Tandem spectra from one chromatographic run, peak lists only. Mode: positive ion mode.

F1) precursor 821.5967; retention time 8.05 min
59.050 : 5
131.107 : 6
177.089 : 62
193.120 : 100
207.099 : 6
209.151 : 12
223.130 : 62
239.162 : 18
253.141 : 3
267.156 : 4
309.203 : 6
339.214 : 2

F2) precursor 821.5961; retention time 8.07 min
59.050 : 5
131.107 : 6
177.089 : 61
193.120 : 100
207.099 : 6
209.151 : 12
223.130 : 61
239.162 : 18
253.141 : 2
267.157 : 4
309.204 : 5
339.216 : 2

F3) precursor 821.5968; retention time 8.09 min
59.050 : 4
131.107 : 6
177.089 : 59
193.120 : 100
207.099 : 6
209.151 : 12
223.130 : 62
239.162 : 18
253.141 : 3
267.157 : 3
309.203 : 4
339.213 : 3

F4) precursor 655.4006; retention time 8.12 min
351.194 : 2
509.306 : 100
595.379 : 15
655.400 : 100

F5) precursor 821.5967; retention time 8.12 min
59.050 : 4
131.107 : 6
177.089 : 61
179.104 : 2
193.120 : 100
207.100 : 5
209.151 : 12
223.130 : 62
239.162 : 18
253.141 : 3
267.157 : 4
307.188 : 2
309.204 : 5
821.601 : 2

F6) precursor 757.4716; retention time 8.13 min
125.000 : 2
184.074 : 93
185.077 : 14
757.465 : 100

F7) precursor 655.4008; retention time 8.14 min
177.088 : 1
207.099 : 2
253.141 : 2
477.280 : 3
509.307 : 18
595.379 : 48
627.403 : 1
655.400 : 100

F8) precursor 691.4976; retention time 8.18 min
59.050 : 4
131.107 : 5
177.089 : 100
193.120 : 64
207.099 : 30
223.130 : 89
239.162 : 5
253.141 : 34
265.178 : 6
267.155 : 3
269.172 : 17
295.188 : 17
311.219 : 3
341.230 : 3

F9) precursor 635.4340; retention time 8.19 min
59.050 : 4
131.107 : 6
163.073 : 23
177.089 : 100
179.104 : 31
193.120 : 31
207.099 : 37
209.115 : 10
223.130 : 77
239.125 : 21
253.141 : 36
255.157 : 6
285.167 : 5
325.197 : 4

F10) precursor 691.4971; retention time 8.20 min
59.050 : 3
131.107 : 4
177.089 : 100
193.120 : 67
207.099 : 28
223.130 : 84
239.162 : 4
253.141 : 30
265.177 : 5
269.172 : 14
295.188 : 17
311.218 : 2
325.198 : 3
341.230 : 3

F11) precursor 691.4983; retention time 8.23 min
59.050 : 3
131.107 : 4
177.089 : 100
193.120 : 65
207.099 : 28
223.130 : 83
239.162 : 4
253.141 : 22
265.177 : 5
267.157 : 2
269.172 : 10
295.188 : 20
311.220 : 3
341.230 : 4

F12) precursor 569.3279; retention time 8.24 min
423.233 : 100
509.306 : 11
569.327 : 78

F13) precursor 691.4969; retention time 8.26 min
59.050 : 3
131.107 : 4
177.089 : 100
193.120 : 66
207.099 : 31
223.130 : 84
239.162 : 4
253.141 : 17
265.178 : 5
269.172 : 8
295.188 : 22
311.219 : 3
325.198 : 2
341.231 : 3

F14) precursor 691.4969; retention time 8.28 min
59.050 : 3
131.107 : 5
177.089 : 100
179.104 : 4
193.120 : 66
207.099 : 28
223.130 : 81
239.161 : 3
253.141 : 14
265.177 : 5
269.172 : 6
295.188 : 21
341.230 : 3
481.256 : 16

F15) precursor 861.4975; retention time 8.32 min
425.177 : 34
505.241 : 32
551.286 : 50
625.320 : 84
689.352 : 55
705.379 : 32
717.388 : 41
729.382 : 92
735.392 : 65
757.420 : 42
769.415 : 38
775.425 : 100
815.455 : 80
861.493 : 34

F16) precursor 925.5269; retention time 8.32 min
423.232 : 1
435.234 : 1
467.260 : 8
553.337 : 1
556.196 : 11
569.204 : 1
579.120 : 1
605.230 : 1
629.225 : 11
647.239 : 1
807.420 : 1
851.721 : 1
893.506 : 1
925.526 : 100

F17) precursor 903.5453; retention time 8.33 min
177.089 : 89
191.107 : 100
193.119 : 9
205.123 : 16
207.099 : 93
223.131 : 27
253.141 : 70
283.152 : 31
329.194 : 38
605.310 : 8
645.339 : 31
677.369 : 15
689.365 : 13
721.393 : 10

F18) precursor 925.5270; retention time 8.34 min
89.060 : 1
423.233 : 1
437.248 : 1
467.259 : 8
553.333 : 1
556.196 : 15
629.225 : 17
647.236 : 1
807.428 : 1
893.503 : 1
925.526 : 100

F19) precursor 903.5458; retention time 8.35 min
173.096 : 14
177.088 : 99
191.107 : 100
205.122 : 17
207.099 : 90
223.130 : 45
235.133 : 16
253.141 : 86
283.152 : 26
559.266 : 14
561.281 : 14
591.294 : 13
645.340 : 23
677.368 : 14

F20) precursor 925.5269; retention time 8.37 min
89.060 : 1
121.860 : 1
423.232 : 1
435.234 : 1
467.259 : 2
553.333 : 6
556.196 : 20
605.224 : 1
629.225 : 19
647.233 : 2
670.339 : 1
746.328 : 1
807.422 : 2
925.526 : 100

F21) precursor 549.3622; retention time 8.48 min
131.107 : 6
163.073 : 34
177.089 : 100
179.105 : 10
193.120 : 7
207.099 : 89
209.115 : 7
223.130 : 43
239.125 : 23
253.141 : 84
269.136 : 17
283.153 : 9
315.177 : 15
369.224 : 5

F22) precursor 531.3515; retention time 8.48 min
59.050 : 4
131.107 : 5
177.089 : 100
193.120 : 24
207.099 : 40
223.130 : 49
253.141 : 37
299.184 : 4
449.198 : 3

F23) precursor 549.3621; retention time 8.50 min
131.107 : 6
163.073 : 37
177.089 : 100
179.104 : 11
193.120 : 13
207.099 : 98
209.115 : 12
223.130 : 54
239.125 : 27
253.141 : 85
269.136 : 16
283.151 : 13
315.178 : 15
369.225 : 8

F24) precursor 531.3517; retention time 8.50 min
59.050 : 5
131.107 : 4
177.089 : 100
193.120 : 23
207.099 : 39
223.131 : 48
253.141 : 33
299.182 : 4

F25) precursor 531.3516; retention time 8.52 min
59.050 : 3
131.107 : 4
177.089 : 100
193.120 : 25
207.099 : 42
223.130 : 48
251.125 : 2
253.141 : 34
299.182 : 2

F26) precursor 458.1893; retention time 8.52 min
65.055 : 6
68.973 : 6
82.932 : 8
138.156 : 7
148.064 : 5
154.992 : 6
333.978 : 17
334.017 : 11
337.205 : 23
372.821 : 7
387.805 : 7
417.162 : 100
435.173 : 62
458.190 : 12

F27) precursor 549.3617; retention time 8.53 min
163.073 : 31
177.089 : 97
179.104 : 10
193.120 : 12
207.099 : 100
209.115 : 9
223.130 : 47
239.125 : 24
253.141 : 83
269.135 : 14
283.150 : 12
315.177 : 16
333.995 : 8
369.224 : 6

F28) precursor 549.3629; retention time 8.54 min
163.073 : 37
177.088 : 93
179.104 : 12
193.120 : 8
207.099 : 100
209.115 : 9
223.130 : 51
239.125 : 27
251.124 : 5
253.141 : 78
255.157 : 4
269.136 : 16
283.152 : 13
315.178 : 11

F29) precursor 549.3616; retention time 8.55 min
131.107 : 7
163.073 : 37
177.088 : 100
179.104 : 12
193.120 : 11
207.099 : 97
209.115 : 8
223.130 : 50
239.125 : 23
253.141 : 76
269.136 : 16
283.152 : 13
315.179 : 14
369.224 : 7

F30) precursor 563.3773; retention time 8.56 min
177.088 : 98
178.093 : 37
193.120 : 11
207.099 : 100
208.103 : 52
223.130 : 44
224.134 : 22
253.141 : 60
254.144 : 45
283.152 : 22
284.155 : 16
329.194 : 10
330.195 : 19
370.228 : 7

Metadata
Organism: Melissa officinalis
Instrument: Orbitrap Fusion
Sample: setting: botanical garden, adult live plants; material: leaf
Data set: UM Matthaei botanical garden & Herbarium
